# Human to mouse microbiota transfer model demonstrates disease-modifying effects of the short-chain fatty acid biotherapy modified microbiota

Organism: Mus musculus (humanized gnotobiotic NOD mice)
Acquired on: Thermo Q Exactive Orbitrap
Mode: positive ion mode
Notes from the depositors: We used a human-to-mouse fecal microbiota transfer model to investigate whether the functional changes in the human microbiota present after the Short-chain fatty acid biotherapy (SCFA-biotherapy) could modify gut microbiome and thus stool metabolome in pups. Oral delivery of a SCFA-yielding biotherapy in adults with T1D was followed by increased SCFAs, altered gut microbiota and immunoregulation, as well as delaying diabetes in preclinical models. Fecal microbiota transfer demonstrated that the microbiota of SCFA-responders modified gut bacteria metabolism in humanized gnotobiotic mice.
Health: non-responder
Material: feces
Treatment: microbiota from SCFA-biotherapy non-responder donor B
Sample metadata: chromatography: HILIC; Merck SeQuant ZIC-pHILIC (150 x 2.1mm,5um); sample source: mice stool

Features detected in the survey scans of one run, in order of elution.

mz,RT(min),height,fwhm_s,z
262.0928,11.59,1.3e6,28,-
365.1361,11.59,1.1e6,15,-
173.0563,11.60,1.3e6,19,-
316.6851,11.62,1.7e6,44,-
194.1183,11.62,1.3e6,71,-
130.0502,11.63,5.4e6,16,-
293.1136,11.63,3.7e6,29,-
248.0593,11.63,3.1e6,19,-
197.0928,11.63,2.7e6,18,-
457.1818,11.63,2.2e6,23,-
381.1876,11.63,1.5e6,17,-
225.0875,11.63,1.5e6,33,-
140.0822,11.65,3.0e6,14,-
298.1155,11.65,2.8e6,18,-
155.0544,11.65,1.3e6,16,-
211.1066,11.66,2.3e6,16,-
153.0550,11.66,1.3e6,37,-
226.0926,11.66,1.2e6,12,-
251.1032,11.68,6.0e6,16,-
148.0972,11.68,5.8e6,35,-
414.2029,11.68,3.4e6,14,1
311.1529,11.68,3.0e6,28,-
176.1287,11.68,2.4e6,16,-
240.1235,11.68,2.4e6,18,-
207.0871,11.68,1.8e6,22,-
233.1135,11.68,1.7e6,25,-
341.1477,11.68,1.2e6,17,-
329.0848,11.69,3.7e6,70,-
303.1195,11.69,1.8e6,55,-
254.1143,11.69,1.7e6,29,-
385.1723,11.69,1.6e6,32,-
332.1314,11.71,2.5e6,33,-
270.1091,11.71,1.4e6,17,-
281.1866,11.71,1.2e6,31,-
340.1517,11.71,1.1e6,16,-
306.1192,11.72,5.4e6,42,1
434.2268,11.72,1.9e6,19,-
195.1136,11.72,1.8e6,17,-
278.0895,11.72,1.1e6,24,-
214.1083,11.74,2.4e6,22,-
